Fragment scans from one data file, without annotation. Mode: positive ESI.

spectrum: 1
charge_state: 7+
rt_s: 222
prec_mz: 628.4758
peak_mz: [312.1533, 325.1880, 343.1618, 374.2368, 376.1482, 427.1778, 440.2168, 463.7661, 487.3265, 602.3593, 640.3287, 715.4411, 812.4368, 829.4803, 926.5162, 939.5145, 1057.5745, 1144.6028]
I: [0.204, 0.194, 0.237, 0.186, 0.225, 0.156, 0.324, 0.651, 0.193, 0.244, 0.163, 0.166, 0.258, 0.208, 1.000, 0.174, 0.161, 0.204]

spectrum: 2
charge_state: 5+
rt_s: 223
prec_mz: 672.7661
peak_mz: [240.1337, 241.0846, 254.1157, 266.1509, 270.1100, 283.1805, 284.1241, 297.1902, 301.0274, 311.1728, 312.1533, 313.1503, 323.1705, 337.1877, 426.2031, 640.3461, 742.4357, 987.5274]
I: [1.000, 0.501, 0.369, 0.313, 0.455, 0.334, 0.308, 0.392, 0.362, 0.354, 0.336, 0.304, 0.307, 0.399, 0.581, 0.380, 0.368, 0.298]

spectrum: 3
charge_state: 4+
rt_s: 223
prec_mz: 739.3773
peak_mz: [209.0919, 212.1036, 213.0882, 226.1189, 226.1553, 227.1034, 240.1350, 241.0806, 244.1311, 252.1357, 254.1157, 258.1064, 266.1509, 270.1099, 284.1241, 297.1578, 311.1728, 337.1877]
I: [0.184, 0.206, 0.405, 0.688, 0.640, 0.657, 1.000, 0.196, 0.195, 0.167, 0.186, 0.235, 0.168, 0.230, 0.151, 0.254, 0.192, 0.259]

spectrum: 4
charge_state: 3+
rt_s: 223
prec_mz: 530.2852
peak_mz: [120.0803, 129.1020, 130.0855, 141.1017, 147.1132, 169.0964, 185.0908, 200.1396, 201.1224, 213.0855, 226.1559, 228.1334, 235.1059, 260.1980, 263.1007, 475.1790, 487.3271, 749.4126]
I: [0.795, 1.000, 0.186, 0.312, 0.260, 0.150, 0.212, 0.175, 0.300, 0.497, 0.411, 0.161, 0.272, 0.164, 0.193, 0.144, 0.144, 0.143]

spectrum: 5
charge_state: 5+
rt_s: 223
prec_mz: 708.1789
peak_mz: [251.1501, 270.1100, 312.1533, 324.1456, 326.1723, 427.1850, 428.1842, 441.2000, 527.3156, 528.3163, 795.4072, 852.4372, 853.4266, 963.4575, 967.5153, 1017.0568, 1080.5372, 1505.8153]
I: [0.312, 0.287, 0.432, 0.267, 0.253, 1.000, 0.319, 0.425, 0.808, 0.284, 0.214, 0.521, 0.260, 0.401, 0.252, 0.270, 0.225, 0.388]

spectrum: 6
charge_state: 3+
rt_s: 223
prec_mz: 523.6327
peak_mz: [110.0725, 120.0815, 129.1019, 141.1016, 144.1015, 152.0562, 161.1277, 183.1112, 185.0908, 200.1396, 201.1247, 212.1036, 213.0883, 226.1557, 228.1329, 274.2097, 616.3580, 628.3408]
I: [0.200, 0.275, 1.000, 0.176, 0.186, 0.157, 0.177, 0.136, 0.104, 0.115, 0.292, 0.102, 0.237, 0.269, 0.101, 0.128, 0.112, 0.106]

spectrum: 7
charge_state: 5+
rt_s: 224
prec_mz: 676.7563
peak_mz: [242.1859, 251.1501, 269.1592, 270.1100, 284.1241, 312.1533, 324.1465, 326.1723, 427.1779, 428.1842, 441.2007, 455.2352, 527.3157, 724.3571, 835.3844, 967.5152, 1476.8214, 1477.7968]
I: [0.540, 0.214, 0.914, 0.214, 0.240, 0.288, 0.395, 0.225, 1.000, 0.221, 0.415, 0.250, 0.843, 0.308, 0.196, 0.223, 0.287, 0.241]

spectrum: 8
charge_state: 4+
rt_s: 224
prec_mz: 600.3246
peak_mz: [167.0820, 169.0966, 183.1113, 185.0908, 187.1075, 199.1074, 200.1390, 201.1217, 212.1041, 213.0852, 226.1559, 227.1006, 228.1330, 229.1198, 297.1902, 358.1433, 441.1999, 628.3430]
I: [0.284, 0.246, 0.275, 0.313, 0.253, 0.609, 0.390, 0.567, 0.409, 0.788, 1.000, 0.697, 0.286, 0.287, 0.213, 0.248, 0.260, 0.428]

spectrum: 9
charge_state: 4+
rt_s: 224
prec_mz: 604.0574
peak_mz: [171.1142, 181.0962, 198.1236, 199.1072, 201.1220, 213.0884, 216.0980, 226.1193, 226.1558, 231.1470, 244.1303, 249.1234, 276.1707, 277.1202, 314.1331, 328.1633, 331.1611, 574.2892]
I: [0.271, 0.403, 0.248, 0.432, 0.228, 0.295, 0.216, 0.957, 0.926, 0.229, 0.229, 0.371, 0.224, 0.361, 0.363, 0.210, 1.000, 0.216]

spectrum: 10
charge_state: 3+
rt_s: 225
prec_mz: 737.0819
peak_mz: [181.0963, 183.1489, 187.0720, 199.1073, 205.0801, 209.0916, 211.1451, 217.1321, 226.1194, 226.1557, 227.1006, 240.1342, 245.1292, 284.1241, 302.1347, 324.2278, 340.1868, 374.1750]
I: [0.134, 0.641, 0.527, 0.830, 0.122, 0.179, 0.591, 0.226, 0.128, 0.112, 1.000, 0.130, 0.202, 0.130, 0.784, 0.224, 0.149, 0.198]

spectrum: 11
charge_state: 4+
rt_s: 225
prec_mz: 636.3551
peak_mz: [183.1489, 184.0595, 187.0719, 195.1116, 199.1069, 211.1449, 225.1119, 227.1044, 233.0570, 235.1180, 257.1384, 284.1241, 285.1342, 302.1348, 316.1762, 324.2278, 334.1889, 421.1644]
I: [0.743, 0.432, 0.406, 0.260, 0.722, 0.640, 0.587, 0.827, 0.214, 1.000, 0.503, 0.214, 0.624, 0.553, 0.219, 0.247, 0.264, 0.308]

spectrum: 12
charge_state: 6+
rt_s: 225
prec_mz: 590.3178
peak_mz: [251.1508, 260.1978, 300.1547, 312.1533, 324.1456, 326.1723, 397.2570, 427.1755, 439.1775, 441.2002, 482.2391, 527.3158, 583.3334, 725.3836, 753.4142, 795.4072, 852.4263, 853.4534]
I: [0.485, 0.246, 0.281, 0.289, 0.356, 0.265, 0.247, 0.725, 0.288, 0.588, 0.266, 1.000, 0.295, 0.242, 0.289, 0.288, 0.467, 0.417]

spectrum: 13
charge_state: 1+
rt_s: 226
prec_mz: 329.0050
peak_mz: [98.9840]
I: [1.000]

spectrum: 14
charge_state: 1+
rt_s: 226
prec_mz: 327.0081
peak_mz: [98.9840, 145.0640, 174.9919]
I: [1.000, 0.131, 0.049]

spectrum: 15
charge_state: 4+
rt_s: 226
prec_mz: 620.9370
peak_mz: [183.1491, 185.0928, 187.1075, 213.0891, 215.1402, 226.1192, 226.1556, 227.1044, 231.0756, 240.1346, 244.1311, 330.8442, 407.8517, 446.8873, 464.8936, 475.8906, 560.9205, 578.9269]
I: [0.198, 0.326, 0.183, 0.513, 0.183, 0.439, 0.305, 0.171, 0.339, 0.441, 0.166, 0.545, 0.533, 0.366, 0.397, 0.164, 1.000, 0.168]

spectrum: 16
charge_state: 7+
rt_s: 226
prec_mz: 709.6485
peak_mz: [344.1260, 388.5296, 427.1873, 492.4480, 543.2521, 656.3656, 753.4142, 3501.2087]
I: [1.000, 0.598, 0.912, 0.625, 0.553, 0.651, 0.615, 0.766]

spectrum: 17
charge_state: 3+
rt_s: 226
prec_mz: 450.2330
peak_mz: [102.0551, 103.0540, 104.0531, 110.0712, 115.0869, 120.0803, 121.0836, 127.0865, 129.1020, 133.0320, 136.0605, 145.0604, 150.0587, 155.0811, 200.9317, 301.0273, 336.6631, 672.3195]
I: [0.065, 0.062, 0.274, 0.235, 0.044, 1.000, 0.079, 0.051, 0.304, 0.190, 0.081, 0.049, 0.245, 0.076, 0.143, 0.044, 0.045, 0.056]

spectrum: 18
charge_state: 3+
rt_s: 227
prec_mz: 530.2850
peak_mz: [110.0722, 115.0869, 120.0817, 127.0865, 129.1020, 130.0869, 141.1018, 147.1139, 155.0811, 183.1490, 185.0908, 187.1075, 200.1396, 201.1220, 213.0855, 226.1559, 228.1329, 235.1061]
I: [0.239, 0.089, 0.568, 0.087, 1.000, 0.102, 0.191, 0.146, 0.098, 0.088, 0.114, 0.083, 0.096, 0.120, 0.272, 0.318, 0.082, 0.124]

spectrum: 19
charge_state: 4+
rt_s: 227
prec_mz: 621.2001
peak_mz: [185.0908, 209.0919, 212.1036, 213.0859, 215.1402, 216.1362, 226.1195, 226.1562, 231.0758, 240.1350, 244.1311, 330.8444, 407.8519, 425.8537, 446.8834, 464.8953, 475.8795, 560.9079]
I: [0.318, 0.191, 0.180, 0.558, 0.170, 0.165, 0.520, 0.276, 0.284, 0.318, 0.164, 0.738, 0.615, 0.175, 0.434, 0.444, 0.243, 1.000]

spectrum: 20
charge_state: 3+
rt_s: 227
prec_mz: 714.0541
peak_mz: [155.0811, 169.0966, 171.1114, 181.0963, 183.1118, 183.1491, 185.0908, 187.1075, 195.1147, 199.1072, 200.1397, 201.1220, 209.0919, 213.0852, 226.1193, 226.1552, 227.1044, 240.1350]
I: [0.811, 0.623, 0.410, 0.406, 0.454, 0.523, 0.518, 0.456, 0.377, 0.570, 0.729, 0.451, 0.426, 1.000, 0.546, 0.891, 0.708, 0.377]

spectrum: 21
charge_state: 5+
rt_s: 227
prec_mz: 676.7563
peak_mz: [242.1854, 251.1501, 269.1586, 270.1100, 284.1241, 301.0274, 312.1533, 324.1456, 326.1723, 427.1888, 441.2000, 509.3167, 527.3177, 724.3361, 739.4047, 835.3845, 967.5153, 1476.7605]
I: [0.738, 0.549, 0.908, 0.463, 0.411, 0.331, 0.267, 0.394, 0.269, 0.927, 0.473, 0.285, 1.000, 0.531, 0.264, 0.248, 0.260, 0.321]

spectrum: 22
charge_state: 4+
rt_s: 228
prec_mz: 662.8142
peak_mz: [183.1145, 183.1491, 185.0908, 187.1075, 195.1148, 197.1285, 199.1072, 201.1251, 213.0878, 225.1007, 226.1557, 227.1044, 240.1350, 301.0274, 324.1455, 371.1933, 686.9644, 687.3124]
I: [0.245, 0.577, 0.295, 0.458, 0.333, 0.235, 0.333, 0.464, 1.000, 0.233, 0.883, 0.436, 0.298, 0.398, 0.301, 0.305, 0.239, 0.439]

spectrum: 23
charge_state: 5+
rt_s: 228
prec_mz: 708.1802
peak_mz: [251.1501, 260.1978, 265.1655, 270.1100, 297.1572, 301.0218, 311.1728, 312.1533, 324.1456, 326.1723, 427.1862, 441.2000, 444.2299, 527.3140, 795.4313, 852.4372, 892.4534, 1505.8153]
I: [0.302, 0.252, 0.246, 0.321, 0.250, 0.396, 0.285, 0.455, 0.308, 0.273, 1.000, 0.438, 0.408, 0.798, 0.332, 0.568, 0.250, 0.336]

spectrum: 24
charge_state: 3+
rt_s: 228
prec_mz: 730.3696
peak_mz: [155.0811, 159.0918, 169.0966, 169.1344, 173.1283, 183.1491, 185.0908, 187.1102, 201.1220, 211.1449, 213.0885, 226.1193, 226.1563, 227.1044, 240.1350, 303.0968, 320.1236, 530.2624]
I: [0.496, 0.812, 0.384, 0.385, 0.284, 1.000, 0.402, 0.253, 0.411, 0.731, 0.632, 0.573, 0.742, 0.429, 0.441, 0.785, 0.724, 0.667]

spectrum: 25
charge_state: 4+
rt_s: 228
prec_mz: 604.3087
peak_mz: [181.0987, 185.0935, 187.1075, 199.1062, 201.1251, 213.0874, 216.0987, 226.1183, 226.1552, 227.1007, 231.1476, 249.1243, 258.1598, 277.1203, 314.1341, 328.1670, 331.1607, 574.2896]
I: [0.321, 0.234, 0.276, 0.375, 0.206, 0.468, 0.232, 0.825, 1.000, 0.213, 0.226, 0.257, 0.214, 0.311, 0.210, 0.241, 0.667, 0.192]

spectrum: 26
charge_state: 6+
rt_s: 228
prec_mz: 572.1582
peak_mz: [239.1038, 239.1514, 240.1351, 283.1754, 301.0330, 325.1881, 496.2354, 600.3015, 625.8629, 779.9587, 780.4501, 833.8056, 834.1417, 953.5504, 954.5627, 968.0647, 1088.6277, 3058.6399]
I: [0.626, 0.707, 1.000, 0.520, 0.886, 0.550, 0.733, 0.639, 0.930, 0.720, 0.692, 0.617, 0.913, 0.668, 0.547, 0.861, 0.713, 0.533]

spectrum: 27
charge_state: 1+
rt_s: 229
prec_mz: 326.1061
peak_mz: [98.9840, 145.0640, 174.9916]
I: [1.000, 0.284, 0.054]

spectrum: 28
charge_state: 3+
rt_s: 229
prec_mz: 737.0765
peak_mz: [181.0960, 183.1488, 187.0714, 195.1114, 199.1069, 205.0832, 209.0916, 211.1448, 217.1319, 227.1038, 228.1071, 245.1285, 284.1231, 302.1339, 324.2267, 340.1856, 374.1731, 1228.6776]
I: [0.104, 0.596, 0.494, 0.128, 0.729, 0.144, 0.126, 0.625, 0.189, 1.000, 0.117, 0.225, 0.110, 0.744, 0.240, 0.112, 0.209, 0.113]

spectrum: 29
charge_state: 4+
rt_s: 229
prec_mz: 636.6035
peak_mz: [181.0963, 183.1493, 184.0598, 187.0715, 195.1118, 199.1075, 201.1220, 211.1455, 213.0876, 225.1116, 226.1558, 227.1042, 235.1182, 240.1350, 257.1371, 285.1348, 302.1367, 324.2270]
I: [0.320, 0.865, 0.263, 0.474, 0.247, 0.716, 0.253, 0.676, 0.411, 0.324, 0.391, 1.000, 0.912, 0.239, 0.470, 0.697, 0.506, 0.273]

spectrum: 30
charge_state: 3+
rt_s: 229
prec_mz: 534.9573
peak_mz: [120.0802, 129.1020, 141.1017, 144.1011, 149.0457, 161.1286, 167.0549, 185.0901, 201.1221, 213.0850, 226.1560, 239.0954, 274.2115, 281.0491, 299.0635, 344.9778, 359.0257, 415.0371]
I: [0.507, 0.698, 0.125, 0.084, 0.247, 0.111, 0.230, 0.118, 0.115, 0.235, 0.188, 0.108, 0.086, 0.242, 1.000, 0.201, 0.119, 0.169]

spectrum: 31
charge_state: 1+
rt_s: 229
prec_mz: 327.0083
peak_mz: [98.9840, 145.0639, 174.9915]
I: [1.000, 0.125, 0.052]

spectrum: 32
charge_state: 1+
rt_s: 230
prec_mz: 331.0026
peak_mz: [98.9851, 253.1304]
I: [1.000, 0.234]

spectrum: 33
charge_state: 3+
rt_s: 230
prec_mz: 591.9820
peak_mz: [129.1019, 136.0622, 187.1072, 213.0887, 226.1554, 378.8956, 531.9561, 549.9734]
I: [0.287, 1.000, 0.042, 0.051, 0.050, 0.174, 0.047, 0.041]

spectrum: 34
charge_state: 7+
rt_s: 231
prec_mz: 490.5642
peak_mz: [239.1514, 240.1347, 243.1472, 301.0218, 372.1857, 393.9124, 419.9998, 420.9902, 496.2354, 600.3015, 763.0970, 763.4366, 779.9587, 780.4501, 837.4619, 1024.5846, 2847.2722, 3293.0281]
I: [0.539, 1.000, 0.236, 0.265, 0.300, 0.239, 0.509, 0.417, 0.274, 0.460, 0.245, 0.291, 0.384, 0.256, 0.302, 0.371, 0.245, 0.245]

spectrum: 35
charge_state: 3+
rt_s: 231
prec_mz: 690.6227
peak_mz: [143.0810, 144.0657, 155.0807, 157.1330, 158.0437, 171.1496, 185.0548, 185.1278, 185.1634, 201.1245, 203.0675, 226.1552, 231.0622, 256.1669, 273.0682, 388.1022, 426.1470, 501.1867]
I: [0.289, 0.346, 0.311, 0.508, 1.000, 0.298, 0.383, 0.657, 0.458, 0.392, 0.482, 0.379, 0.817, 0.777, 0.568, 0.649, 0.427, 0.294]

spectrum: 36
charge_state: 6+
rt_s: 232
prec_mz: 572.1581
peak_mz: [239.1514, 240.1351, 243.1432, 301.0330, 325.1881, 372.1857, 388.0943, 600.3015, 625.6276, 625.8629, 771.4473, 833.8314, 834.1675, 837.4619, 894.5177, 967.5476, 968.0647, 1024.5846]
I: [0.703, 1.000, 0.423, 0.448, 0.371, 0.379, 0.458, 0.717, 0.644, 0.541, 0.427, 0.481, 0.582, 0.450, 0.387, 0.511, 0.570, 0.669]

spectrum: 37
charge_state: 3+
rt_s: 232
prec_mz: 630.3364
peak_mz: [136.0621, 136.0758, 141.1015, 155.0811, 159.0923, 173.1283, 183.1118, 185.0908, 187.1075, 200.1396, 201.1245, 213.0878, 226.1193, 226.1549, 229.1201, 240.1350, 301.0385, 378.8949]
I: [1.000, 0.129, 0.087, 0.103, 0.135, 0.109, 0.087, 0.125, 0.086, 0.107, 0.210, 0.306, 0.088, 0.207, 0.087, 0.093, 0.109, 0.258]

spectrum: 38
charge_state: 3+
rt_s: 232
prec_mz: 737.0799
peak_mz: [155.0811, 169.1346, 183.1493, 187.0721, 197.1287, 199.1074, 201.1220, 211.1450, 213.0852, 217.1323, 226.1558, 227.1007, 240.1350, 245.1288, 302.1342, 324.2268, 326.1725, 374.1745]
I: [0.208, 0.368, 0.791, 0.563, 0.233, 0.828, 0.206, 0.733, 0.208, 0.207, 0.221, 1.000, 0.178, 0.258, 0.636, 0.278, 0.323, 0.204]

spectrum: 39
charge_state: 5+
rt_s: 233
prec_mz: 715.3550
peak_mz: [252.1357, 254.1157, 257.1962, 258.1108, 258.1465, 266.1509, 270.1100, 276.1571, 284.1241, 297.1572, 309.1556, 311.1728, 323.1705, 337.1877, 355.1572, 440.2168, 497.2456, 708.3453]
I: [0.537, 0.822, 0.413, 0.919, 0.689, 0.598, 0.718, 0.459, 0.744, 0.791, 0.442, 0.856, 0.435, 1.000, 0.521, 0.406, 0.488, 0.445]

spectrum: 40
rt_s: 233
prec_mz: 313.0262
peak_mz: [130.0491, 131.0511, 136.0622, 136.0741, 149.0612, 175.0615, 176.0519, 177.0571, 177.1033, 178.1044, 181.0833, 183.0639, 204.1347, 229.9264, 239.1239, 265.1191, 266.1229, 301.0385]
I: [0.854, 0.480, 0.186, 0.247, 0.153, 0.142, 1.000, 0.799, 0.149, 0.288, 0.683, 0.142, 0.144, 0.528, 0.546, 0.138, 0.440, 0.149]

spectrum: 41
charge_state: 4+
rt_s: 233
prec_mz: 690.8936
peak_mz: [197.1285, 201.1220, 203.0650, 211.1452, 212.1023, 213.0852, 226.1193, 226.1558, 231.0619, 240.1347, 256.1671, 273.0688, 325.1880, 388.1039, 426.1464, 473.1830, 485.2658, 501.1870]
I: [0.377, 0.416, 0.406, 0.372, 0.784, 0.364, 0.323, 0.435, 0.911, 0.627, 1.000, 0.636, 0.414, 0.707, 0.441, 0.337, 0.367, 0.467]

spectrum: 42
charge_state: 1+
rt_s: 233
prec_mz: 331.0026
peak_mz: [86.0970, 98.9840, 253.1310]
I: [0.044, 1.000, 0.430]

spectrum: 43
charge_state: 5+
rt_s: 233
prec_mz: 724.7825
peak_mz: [260.1438, 266.1183, 269.1594, 273.1181, 274.1239, 285.1345, 299.0635, 301.0274, 311.1728, 337.1944, 373.1898, 426.2126, 444.2299, 565.2526, 733.3981, 745.3980, 822.3965, 1116.4495]
I: [0.690, 0.536, 0.974, 0.770, 0.487, 0.792, 0.521, 0.886, 0.551, 0.457, 0.495, 0.822, 1.000, 0.530, 0.542, 0.573, 0.587, 0.574]

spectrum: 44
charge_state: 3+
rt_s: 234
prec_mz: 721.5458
peak_mz: [155.0811, 159.0772, 166.0618, 169.0963, 169.1340, 173.1282, 186.0865, 186.1244, 197.1275, 199.1068, 201.1242, 213.0878, 227.1035, 231.1250, 235.1175, 237.1364, 240.1341, 254.1503]
I: [0.341, 0.323, 0.371, 0.408, 0.496, 1.000, 0.412, 0.555, 0.583, 0.410, 0.523, 0.584, 0.619, 0.484, 0.684, 0.367, 0.503, 0.379]

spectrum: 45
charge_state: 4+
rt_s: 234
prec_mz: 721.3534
peak_mz: [199.1072, 201.1208, 209.1406, 213.0884, 218.1145, 226.1193, 226.1558, 227.1027, 231.1250, 235.1176, 237.1354, 240.1345, 249.0990, 284.1241, 285.1344, 324.1455, 342.1540, 444.2299]
I: [0.606, 1.000, 0.437, 0.883, 0.548, 0.664, 0.659, 0.842, 0.790, 0.885, 0.510, 0.898, 0.433, 0.428, 0.431, 0.537, 0.482, 0.531]

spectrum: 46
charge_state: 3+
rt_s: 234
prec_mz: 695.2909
peak_mz: [155.0811, 157.1329, 158.0444, 169.0965, 169.1347, 185.1291, 187.1075, 197.1292, 203.0650, 213.0861, 226.1563, 231.0623, 240.1350, 256.1671, 273.0699, 286.1761, 388.0936, 440.1671]
I: [0.386, 0.599, 1.000, 0.507, 0.964, 0.624, 0.351, 0.511, 0.377, 0.478, 0.637, 0.850, 0.383, 0.888, 0.596, 0.350, 0.691, 0.474]

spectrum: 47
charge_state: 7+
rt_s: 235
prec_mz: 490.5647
peak_mz: [239.1514, 240.1351, 296.0823, 345.0186, 361.0421, 372.1857, 419.9906, 420.9902, 426.9978, 496.2354, 600.2856, 626.3843, 763.0970, 838.4775, 894.5177, 1024.0918, 1024.5846, 1025.0776]
I: [0.894, 1.000, 0.319, 0.336, 0.351, 0.411, 0.930, 0.488, 0.627, 0.370, 0.441, 0.409, 0.474, 0.323, 0.453, 0.322, 0.411, 0.373]

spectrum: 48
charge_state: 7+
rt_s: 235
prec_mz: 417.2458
peak_mz: [209.0919, 225.1696, 226.1193, 240.1351, 241.1328, 258.1598, 259.2004, 301.0330, 344.9773, 346.9746, 372.1857, 381.2108, 537.3470, 558.3625, 656.4197, 688.4357, 746.4477, 1234.8752]
I: [0.345, 0.278, 0.268, 0.365, 0.355, 0.305, 0.358, 0.468, 0.264, 1.000, 0.294, 0.248, 0.461, 0.370, 0.501, 0.228, 0.418, 0.254]

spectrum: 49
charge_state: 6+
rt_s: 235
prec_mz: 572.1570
peak_mz: [239.1514, 240.1351, 247.0777, 301.0498, 337.1479, 372.1857, 625.6108, 648.3702, 763.1196, 780.4501, 833.8314, 834.1417, 834.4780, 894.5177, 953.2028, 967.5476, 968.0647, 1024.5846]
I: [0.436, 0.567, 1.000, 0.339, 0.222, 0.232, 0.275, 0.335, 0.235, 0.236, 0.325, 0.324, 0.386, 0.275, 0.246, 0.306, 0.295, 0.239]

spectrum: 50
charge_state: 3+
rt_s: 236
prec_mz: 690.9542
peak_mz: [144.0657, 155.0803, 161.0923, 169.1344, 171.1138, 173.1288, 181.0963, 186.1234, 197.1285, 199.1073, 201.1243, 212.1031, 213.0852, 226.1198, 226.1554, 227.1019, 235.1178, 240.1353]
I: [0.789, 0.638, 0.851, 0.488, 0.504, 0.638, 0.497, 0.614, 0.458, 0.728, 0.631, 0.694, 0.568, 0.673, 1.000, 0.679, 0.514, 0.831]

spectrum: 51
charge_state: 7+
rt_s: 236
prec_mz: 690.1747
peak_mz: [331.1614, 337.1877, 382.2116, 388.1024, 394.2063, 396.1798, 466.2438, 485.2659, 501.1850, 574.2749, 690.1649, 700.3588, 805.4225, 884.4650, 987.3276, 1391.6785, 1955.5559, 2017.5186]
I: [1.000, 0.416, 0.437, 0.904, 0.428, 0.358, 0.333, 0.754, 0.450, 0.437, 0.669, 0.537, 0.391, 0.357, 0.363, 0.404, 0.341, 0.359]

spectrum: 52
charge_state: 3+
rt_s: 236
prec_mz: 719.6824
peak_mz: [155.0811, 159.0772, 169.0966, 169.1344, 185.0908, 186.1250, 187.0718, 197.1285, 199.1072, 200.1397, 201.1251, 213.0880, 226.1193, 226.1561, 227.1044, 240.1350, 284.1241, 301.0330]
I: [0.488, 0.624, 0.530, 0.386, 0.490, 0.390, 0.555, 0.366, 0.379, 0.396, 0.390, 1.000, 0.468, 0.741, 0.509, 0.413, 0.352, 0.437]

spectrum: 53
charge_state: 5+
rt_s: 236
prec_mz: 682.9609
peak_mz: [242.1850, 251.1501, 269.1596, 270.1100, 312.1533, 324.1456, 355.0710, 359.0249, 427.1783, 428.1842, 429.0892, 441.1987, 527.3154, 724.3361, 835.3585, 967.5153, 1505.8153, 1506.8195]
I: [0.535, 0.305, 0.961, 0.306, 0.363, 0.385, 0.338, 1.000, 0.952, 0.312, 0.508, 0.648, 0.767, 0.501, 0.305, 0.289, 0.315, 0.355]

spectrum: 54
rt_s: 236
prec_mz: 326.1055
peak_mz: [98.9850, 122.0272, 145.0641, 174.9915, 205.0864]
I: [1.000, 0.077, 0.615, 0.049, 0.056]

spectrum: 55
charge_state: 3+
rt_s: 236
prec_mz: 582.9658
peak_mz: [127.0865, 129.1021, 136.0622, 136.0758, 141.1015, 155.0811, 159.0923, 167.0800, 169.0966, 175.1063, 183.1490, 185.0908, 187.1075, 199.1072, 201.1220, 213.0856, 226.1571, 240.1350]
I: [0.095, 1.000, 0.064, 0.178, 0.101, 0.105, 0.060, 0.057, 0.070, 0.061, 0.071, 0.078, 0.066, 0.056, 0.058, 0.144, 0.164, 0.067]

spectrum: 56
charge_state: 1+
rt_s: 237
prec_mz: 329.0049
peak_mz: [98.9840]
I: [1.000]

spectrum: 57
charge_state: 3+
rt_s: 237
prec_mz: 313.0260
peak_mz: [70.0657, 72.0814, 84.0808, 86.0972, 100.0401, 123.0424, 129.1014, 130.0487, 131.0527, 176.0546, 177.0570, 178.1062, 181.0830, 183.0638, 252.1959, 255.1185, 266.1226, 296.1870]
I: [0.356, 0.685, 0.445, 0.350, 0.256, 0.241, 0.236, 0.777, 0.513, 1.000, 0.788, 0.237, 0.792, 0.355, 0.488, 0.205, 0.280, 0.273]

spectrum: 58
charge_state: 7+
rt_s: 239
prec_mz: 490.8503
peak_mz: [239.1514, 240.1351, 301.0162, 345.0186, 372.1857, 401.9822, 419.9998, 420.9902, 426.9979, 600.3015, 625.8797, 763.4366, 779.9587, 780.4501, 823.4609, 967.5476, 1024.0918, 1088.6277]
I: [0.382, 0.608, 0.239, 0.677, 0.267, 0.226, 0.420, 0.418, 1.000, 0.258, 0.200, 0.309, 0.231, 0.244, 0.197, 0.261, 0.377, 0.222]

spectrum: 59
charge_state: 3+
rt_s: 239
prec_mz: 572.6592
peak_mz: [120.0816, 127.0866, 129.1019, 130.0503, 134.0454, 136.0622, 155.0811, 159.0923, 169.1344, 177.0325, 205.0678, 209.0921, 213.0885, 226.1193, 226.1558, 229.0680, 240.1350, 247.0769]
I: [0.289, 0.158, 1.000, 0.110, 0.184, 0.159, 0.103, 0.090, 0.113, 0.389, 0.109, 0.166, 0.105, 0.117, 0.083, 0.119, 0.106, 0.574]

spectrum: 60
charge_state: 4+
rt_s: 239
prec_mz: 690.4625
peak_mz: [195.1118, 199.1067, 201.1251, 213.0886, 216.0987, 226.1194, 226.1551, 227.1041, 235.1178, 240.1350, 244.1311, 249.1243, 277.1153, 284.1241, 314.1335, 331.1607, 403.1614, 574.2896]
I: [0.359, 0.771, 0.235, 0.387, 0.246, 1.000, 0.867, 0.686, 0.214, 0.329, 0.299, 0.240, 0.254, 0.230, 0.416, 0.706, 0.253, 0.270]

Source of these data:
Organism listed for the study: Rattus norvegicus
Instrument: Thermo Q Exactive HF-X Orbitrap
Method: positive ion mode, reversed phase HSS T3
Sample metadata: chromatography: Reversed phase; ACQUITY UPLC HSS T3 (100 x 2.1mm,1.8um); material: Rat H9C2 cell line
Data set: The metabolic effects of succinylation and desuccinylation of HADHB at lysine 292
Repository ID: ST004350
